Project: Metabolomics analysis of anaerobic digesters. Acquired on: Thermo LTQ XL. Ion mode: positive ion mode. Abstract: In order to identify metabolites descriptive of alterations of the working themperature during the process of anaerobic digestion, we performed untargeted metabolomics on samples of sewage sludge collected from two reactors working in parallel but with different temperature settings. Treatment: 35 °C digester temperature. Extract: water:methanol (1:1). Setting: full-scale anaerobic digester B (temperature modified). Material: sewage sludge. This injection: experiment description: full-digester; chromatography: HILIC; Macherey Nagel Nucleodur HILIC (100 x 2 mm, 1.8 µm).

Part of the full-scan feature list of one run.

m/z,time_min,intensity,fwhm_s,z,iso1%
308.096,0.82,2.7e4,5,-,-
223.154,0.82,2.6e4,3,-,-
342.248,0.82,2.6e4,3,-,-
350.290,0.82,2.4e4,4,-,-
646.457,0.82,2.3e4,4,-,-
639.448,0.82,2.3e4,4,-,-
114.091,0.82,2.1e4,17,-,-
289.161,0.82,2.0e4,6,-,-
387.235,0.82,1.2e4,5,-,-
532.368,0.82,1.1e4,5,-,-
105.042,0.82,1.0e4,34,-,-
60.044,0.83,3.6e5,9,-,-
288.253,0.83,1.1e5,5,-,-
291.272,0.83,3.2e4,4,-,-
118.086,0.83,2.4e4,14,-,-
614.948,0.83,2.0e4,5,-,-
181.028,0.83,1.7e4,4,-,-
66.150,0.83,1.1e4,10,-,-
406.202,0.85,1.8e5,6,1,22
165.113,0.85,2.3e4,4,-,-
304.299,0.85,1.6e4,3,-,-
316.211,0.86,2.2e4,4,-,-
372.259,0.86,1.8e4,4,-,-
123.091,0.88,9.5e4,11,-,-
101.071,0.88,2.7e4,14,-,-
59.061,0.88,1.3e4,5,-,-
302.269,0.89,1.7e4,8,-,-
356.352,0.89,1.3e4,6,-,-
399.357,0.89,1.1e4,6,-,-
358.367,0.91,2.9e4,6,1,36
227.175,0.92,3.6e4,8,1,20
330.336,0.92,3.3e4,6,1,23
124.086,0.92,2.4e4,13,-,-
328.321,0.92,1.5e4,8,-,-
391.283,0.92,1.1e4,16,-,-
165.109,0.94,2.7e4,12,-,-
165.113,0.95,2.4e4,5,-,-
144.047,0.95,1.2e4,17,-,-
74.096,0.98,9.8e4,10,-,-
81.044,0.98,1.0e4,14,-,-
287.116,1.00,4.2e4,5,-,-
237.169,1.00,1.0e4,21,-,-
268.096,1.00,9.8e3,22,-,-
302.305,1.01,2.0e4,14,-,-
131.081,1.01,9.4e3,10,-,-
284.170,1.01,8.3e3,17,-,-
372.347,1.01,7.9e3,6,-,-
88.063,1.03,1.8e4,6,-,-
165.113,1.03,1.3e4,6,-,-
151.096,1.04,1.2e5,13,-,-
231.159,1.04,9.7e3,20,-,-
79.989,1.06,1.3e5,13,-,-
287.116,1.06,3.2e4,5,-,-
442.336,1.06,1.1e4,16,-,-
224.185,1.06,8.7e3,15,-,-
500.378,1.06,8.1e3,18,-,-
179.040,1.13,2.8e5,15,-,-
338.050,1.13,8.9e4,80,-,-
232.043,1.13,1.9e4,32,-,-
88.063,1.13,1.8e4,7,-,-
59.060,1.15,3.2e5,10,-,-
127.050,1.16,1.5e4,22,-,-
114.091,1.19,1.6e4,19,-,-
714.063,1.19,1.5e4,30,-,-
209.138,1.19,1.4e4,19,-,-
243.097,1.19,1.2e4,22,-,-
131.070,1.19,8.1e3,26,-,-
285.032,1.21,8.8e3,19,-,-
166.107,1.22,1.5e4,20,-,-
378.321,1.24,1.1e4,57,-,-
194.070,1.25,8.3e3,7,-,-
88.075,1.27,1.6e5,72,-,-
287.116,1.27,1.5e4,17,-,-
173.078,1.27,1.3e4,33,-,-
141.066,1.27,8.9e3,36,-,-
179.040,1.29,2.7e5,15,-,-
105.090,1.32,8.6e3,31,-,-
151.096,1.33,1.6e5,22,-,-
168.122,1.35,7.1e4,34,1,8
59.060,1.36,2.5e5,11,-,-
707.076,1.38,2.4e4,77,-,-
165.113,1.38,9.3e3,17,-,-
124.087,1.39,1.0e4,11,-,-
82.052,1.39,8.6e3,28,-,-
81.987,1.39,8.4e3,34,-,-
213.152,1.39,8.3e3,10,-,-
101.071,1.41,1.1e4,5,-,-
193.107,1.42,3.1e4,24,-,-
159.043,1.44,2.5e4,31,-,-
215.089,1.45,2.5e4,26,-,-
80.948,1.45,8.0e3,22,-,-
212.149,1.47,6.9e4,51,-,-
89.059,1.48,8.4e3,10,-,-
211.136,1.48,8.1e3,28,-,-
177.043,1.50,3.0e5,22,-,-
181.037,1.50,5.7e4,26,-,-
283.049,1.50,5.1e4,70,-,-
287.043,1.50,4.3e4,71,-,-
194.070,1.50,1.4e4,6,-,-
502.372,1.50,1.2e4,54,-,-
179.040,1.51,2.7e5,5,-,-
713.066,1.51,2.4e5,79,1,5
711.069,1.51,2.1e5,71,-,-
709.072,1.51,1.1e5,72,-,-
717.061,1.51,1.0e5,79,-,-
285.046,1.51,7.2e4,58,-,-
719.058,1.51,4.8e4,49,-,-
336.053,1.51,4.1e4,69,-,-
342.044,1.51,2.7e4,32,-,-
721.055,1.51,1.5e4,29,-,-
496.419,1.51,1.1e4,36,-,-
208.117,1.51,8.7e3,42,-,-
81.044,1.51,8.4e3,13,-,-
249.061,1.51,8.1e3,8,-,-
175.096,1.53,1.8e5,34,1,7
210.133,1.53,9.9e4,31,-,-
83.060,1.53,6.5e4,45,-,-
124.086,1.53,1.7e4,16,-,-
354.284,1.53,8.1e3,22,-,-
245.076,1.54,1.0e4,32,-,-
79.989,1.56,1.9e5,34,-,-
217.104,1.56,5.1e4,46,-,-
195.125,1.56,1.0e4,15,-,-
415.324,1.56,8.0e3,53,-,-
59.060,1.62,2.4e5,15,-,-
122.096,1.62,8.9e3,44,-,-
512.414,1.62,8.3e3,50,-,-
144.138,1.63,8.9e3,60,-,-
59.060,1.73,2.2e5,5,-,-
424.362,1.73,1.1e4,13,-,-
246.206,1.76,8.0e3,26,-,-
101.070,1.77,1.2e4,12,-,-
287.116,1.79,1.5e4,23,-,-
79.989,1.82,2.2e5,14,-,-
60.044,1.82,2.0e5,11,-,-
196.067,1.82,9.2e3,19,-,-
90.060,1.82,8.1e3,5,-,-
733.996,1.82,7.9e3,24,-,-
232.043,1.85,2.7e4,5,-,-
288.110,1.85,8.0e3,6,-,-
71.037,1.85,7.9e3,8,-,-
59.060,1.86,2.6e5,8,-,-
123.091,1.88,1.7e4,5,-,-
394.352,1.89,1.3e4,9,-,-
141.066,1.89,8.4e3,5,-,-
158.153,1.89,8.3e3,66,-,-
452.393,1.92,1.0e4,74,-,-
64.015,1.94,2.2e5,42,-,-
83.060,1.95,2.3e4,7,-,-
468.389,1.95,9.5e3,99,-,-
141.066,1.95,8.2e3,21,-,-
164.110,1.97,1.6e5,48,-,-
255.163,1.97,1.1e4,18,-,-
105.090,1.97,8.9e3,9,-,-
114.091,2.02,1.4e4,36,-,-
234.040,2.02,1.0e4,34,-,-
79.989,2.03,2.6e5,10,-,-
59.060,2.03,2.5e5,5,-,-
88.063,2.03,1.2e4,10,-,-
287.116,2.06,1.6e4,27,-,-
105.042,2.09,7.9e3,54,-,-
59.060,2.11,2.5e5,7,-,-
142.016,2.11,2.1e4,80,-,-
266.124,2.11,2.1e4,55,-,-
165.113,2.14,9.4e3,74,-,-
239.148,2.15,2.2e5,71,-,-
79.989,2.17,3.1e5,7,-,-
64.015,2.17,2.6e5,12,-,-
254.159,2.18,9.5e4,66,-,-
179.040,2.20,1.8e5,12,-,-
230.046,2.21,1.7e4,5,-,-
79.989,2.24,2.8e5,6,-,-
147.043,2.24,2.7e4,14,-,-
240.152,2.24,2.0e4,62,-,-
159.043,2.26,4.2e4,27,-,-
60.044,2.29,2.5e5,27,-,-
81.044,2.29,1.0e4,45,-,-
79.989,2.32,3.0e5,6,-,-
122.096,2.32,1.1e4,36,-,-
164.110,2.34,1.3e5,12,-,-
256.175,2.34,1.1e5,73,-,-
283.175,2.34,4.3e4,105,-,-
242.284,2.34,3.9e4,24,1,17
101.071,2.35,8.9e3,8,-,-
64.015,2.37,2.1e5,22,-,-
219.122,2.38,5.6e4,61,-,-
181.027,2.40,1.1e4,6,-,-
177.043,2.44,2.7e5,8,-,-
340.047,2.44,7.6e4,20,-,-
289.040,2.44,1.8e4,7,-,-
482.404,2.44,1.8e4,96,1,33
712.066,2.44,1.1e4,13,-,-
196.067,2.44,8.6e3,15,-,-
59.060,2.46,2.4e5,17,-,-
261.130,2.46,3.2e4,29,-,-
168.068,2.46,9.3e3,12,-,-
438.378,2.47,1.8e4,69,-,-
306.263,2.49,1.9e4,26,-,-
257.178,2.49,1.2e4,32,-,-
136.061,2.50,3.4e4,11,-,-
101.070,2.50,1.1e4,22,-,-
59.060,2.53,2.2e5,12,-,-
318.300,2.56,1.3e4,29,-,-
327.201,2.56,1.1e4,13,-,-
259.115,2.58,2.7e4,27,-,-
114.091,2.58,1.3e4,23,-,-
83.060,2.59,2.6e4,45,-,-
458.346,2.59,2.2e4,86,-,-
88.063,2.59,1.4e4,10,-,-
82.052,2.59,8.7e3,24,-,-
137.045,2.61,3.2e5,5,-,-
305.156,2.62,2.0e4,19,-,-
136.061,2.64,6.1e4,5,-,-
133.027,2.67,1.6e4,18,-,-
459.350,2.67,9.6e3,17,-,-
83.060,2.70,1.7e4,14,-,-
267.046,2.72,2.5e4,16,-,-
136.061,2.73,2.0e5,6,-,-
214.016,2.73,3.3e4,14,-,-
181.027,2.73,1.9e4,41,-,-
148.096,2.75,1.0e4,8,-,-
252.102,2.79,2.1e4,10,-,-
268.097,2.79,1.2e4,7,-,-
81.044,2.83,8.6e3,12,-,-
136.061,2.84,3.6e5,7,-,-
88.075,2.84,3.4e5,4,-,-
60.044,2.86,2.5e5,12,-,-
287.116,2.86,5.0e4,19,-,-
227.175,2.86,5.0e4,28,1,14
391.284,2.86,1.0e4,24,-,-
253.112,2.87,3.4e5,32,-,-
252.095,2.87,1.0e4,15,-,-
252.113,2.89,2.8e4,11,-,-
268.109,2.89,1.3e4,11,-,-
79.989,2.90,3.6e5,7,-,-
60.044,2.90,2.8e5,7,1,2
64.015,2.90,2.6e5,5,-,-
59.060,2.90,1.5e5,19,-,-
81.987,2.90,1.6e4,11,-,-
145.097,2.92,3.5e4,33,-,-
105.042,2.92,9.2e3,22,-,-
254.116,2.92,8.7e3,16,-,-
272.170,2.93,1.2e4,57,-,-
253.106,2.98,3.5e4,32,-,-
148.096,2.98,3.0e4,39,-,-
79.989,3.00,3.3e5,6,-,-
83.060,3.00,2.1e4,11,-,-
252.097,3.00,1.2e4,33,-,-
300.053,3.00,1.1e4,33,-,-
196.027,3.00,9.0e3,15,-,-
371.298,3.00,8.4e3,27,-,-
142.016,3.01,6.6e4,60,-,-
300.201,3.03,1.2e5,110,-,-
287.116,3.03,3.7e4,7,-,-
128.070,3.03,1.1e4,36,-,-
273.084,3.03,1.1e4,11,-,-
90.055,3.04,1.1e4,12,-,-
537.214,3.06,7.9e3,12,-,-
269.107,3.07,1.7e5,51,1,3
159.043,3.07,1.1e5,51,-,-
213.054,3.07,1.6e4,132,-,-
254.113,3.07,1.4e4,25,-,-
252.121,3.07,1.3e4,19,-,-
199.038,3.07,1.2e4,38,-,-
200.902,3.07,1.1e4,32,-,-
111.066,3.07,7.9e3,8,-,-
268.099,3.12,2.3e4,8,-,-
79.989,3.13,3.2e5,6,-,-
286.119,3.13,1.4e4,6,-,-
69.044,3.17,1.4e5,12,-,-
141.032,3.17,1.3e4,6,-,-
252.124,3.17,8.0e3,14,-,-
146.980,3.18,2.3e4,61,-,-
388.147,3.20,1.3e4,19,-,-
88.075,3.21,3.6e5,4,-,-
159.027,3.23,8.6e3,29,-,-
268.112,3.24,1.7e4,5,-,-
64.015,3.26,2.7e5,4,-,-
60.044,3.26,2.7e5,21,-,-
69.044,3.26,2.2e5,6,-,-
59.060,3.27,1.5e5,21,-,-
175.001,3.30,3.8e4,50,-,-
137.050,3.30,1.6e4,7,-,-
301.205,3.30,1.5e4,66,-,-
252.122,3.30,8.8e3,29,-,-
69.044,3.32,2.5e5,6,-,-
64.015,3.32,2.4e5,7,-,-
137.043,3.32,3.6e4,6,-,-
268.098,3.32,2.0e4,9,-,-
246.206,3.32,9.9e3,39,-,-
157.993,3.34,2.5e4,33,-,-
269.101,3.34,2.2e4,45,-,-
268.110,3.35,2.4e4,31,-,-
101.071,3.37,2.5e4,64,-,-
252.102,3.37,1.0e4,5,-,-
69.044,3.38,2.8e5,4,-,-
224.114,3.38,2.0e4,57,-,-
179.972,3.38,1.4e4,15,-,-
64.015,3.40,2.5e5,6,-,-
268.097,3.40,2.1e4,17,-,-
273.084,3.40,2.1e4,37,-,-
175.020,3.40,1.2e4,27,-,-
252.114,3.41,1.4e4,16,-,-
96.921,3.41,9.4e3,18,-,-
321.131,3.43,1.1e4,37,-,-
64.015,3.44,3.1e5,14,-,-
60.044,3.46,2.9e5,8,-,-
137.064,3.47,9.8e3,7,-,-
475.324,3.47,8.7e3,9,-,-
137.043,3.49,4.8e4,8,-,-
148.096,3.49,1.4e4,11,-,-
136.999,3.51,9.8e3,86,-,-
60.044,3.52,2.9e5,4,-,-
164.110,3.52,1.2e5,68,-,-
182.948,3.52,1.0e4,27,-,-
79.989,3.54,3.0e5,5,1,2
60.044,3.57,2.8e5,6,-,-
114.091,3.57,1.2e4,24,-,-
199.180,3.58,1.4e4,87,-,-
452.394,3.65,8.2e3,19,-,-
164.110,3.66,1.1e5,10,-,-
118.086,3.66,7.9e3,31,-,-
163.017,3.68,2.8e4,38,-,-
154.072,3.68,8.0e3,22,-,-
207.043,3.68,8.0e3,12,-,-
137.053,3.69,1.0e4,9,-,-
69.044,3.71,3.5e5,15,-,-
159.043,3.71,8.7e4,17,-,-
101.071,3.71,3.1e4,18,-,-
203.139,3.71,9.6e3,22,-,-
59.060,3.72,1.5e5,16,-,-
60.044,3.74,2.7e5,9,-,-
138.042,3.74,2.7e4,64,-,-
141.032,3.75,9.7e3,17,-,-
73.039,3.75,8.8e3,9,-,-
137.022,3.79,1.0e4,29,-,-
137.068,3.79,9.7e3,31,-,-
165.109,3.80,8.4e3,14,-,-
272.100,3.83,1.5e4,35,-,-
69.044,3.85,3.0e5,7,-,-
64.015,3.86,2.0e5,10,1,2
64.015,3.93,2.9e5,8,-,-
60.044,3.93,2.6e5,10,-,-
291.048,3.96,3.0e4,68,-,-
140.081,3.96,9.4e3,14,-,-
253.093,3.97,1.3e5,61,-,-
74.096,3.97,6.2e4,44,-,-
225.054,3.97,5.6e4,83,1,6
111.066,3.97,1.5e4,21,-,-
259.107,3.99,1.3e4,22,-,-
59.060,4.00,1.4e5,6,-,-
64.015,4.02,2.6e5,4,1,1
268.099,4.02,1.1e4,11,-,-
283.026,4.03,8.3e3,94,-,-
287.116,4.05,4.7e4,61,-,-
89.079,4.06,1.2e4,41,-,-
88.076,4.06,1.0e4,11,-,-
286.121,4.06,8.0e3,10,-,-
60.044,4.08,3.0e5,13,-,-
59.060,4.08,1.2e5,5,-,-
127.072,4.08,7.1e4,44,-,-
79.989,4.10,3.7e5,6,-,-
118.086,4.10,9.8e3,30,-,-
69.044,4.11,2.9e5,7,-,-
164.110,4.11,1.1e5,13,-,-
154.086,4.11,8.3e3,76,-,-
137.040,4.13,1.3e4,15,-,-
141.065,4.13,9.6e3,25,-,-
330.336,4.13,8.1e3,32,-,-
64.015,4.14,3.1e5,13,-,-
344.227,4.14,9.4e4,77,1,18
159.043,4.17,1.1e5,79,-,-
137.064,4.17,1.5e4,44,-,-
254.096,4.20,1.2e4,50,-,-
358.368,4.20,8.1e3,43,-,-
69.044,4.24,2.8e5,10,-,-
124.086,4.24,1.3e4,7,-,-
113.070,4.28,9.9e3,15,-,-
327.201,4.30,1.4e4,62,-,-
162.945,4.36,1.2e4,11,-,-
391.284,4.36,1.1e4,18,-,-
521.172,4.38,7.9e3,18,-,-
124.086,4.39,1.1e4,18,-,-
99.055,4.39,8.0e3,11,-,-
60.044,4.41,2.9e5,7,-,-
377.145,4.42,4.0e4,60,-,-
300.052,4.42,1.1e4,36,-,-
164.037,4.44,1.6e4,18,-,-
113.071,4.44,9.5e3,12,-,-
269.080,4.45,1.7e4,32,1,20
126.066,4.48,2.1e4,21,-,-
60.044,4.50,3.3e5,13,-,-
365.157,4.50,1.3e4,25,-,-
105.042,4.50,9.7e3,36,-,-
137.065,4.52,1.4e4,16,-,-
287.116,4.53,5.0e4,31,-,-
111.066,4.53,2.2e4,40,-,-
244.190,4.55,1.9e5,5,1,10
226.180,4.55,4.3e4,7,1,13
81.987,4.55,2.3e4,14,-,-
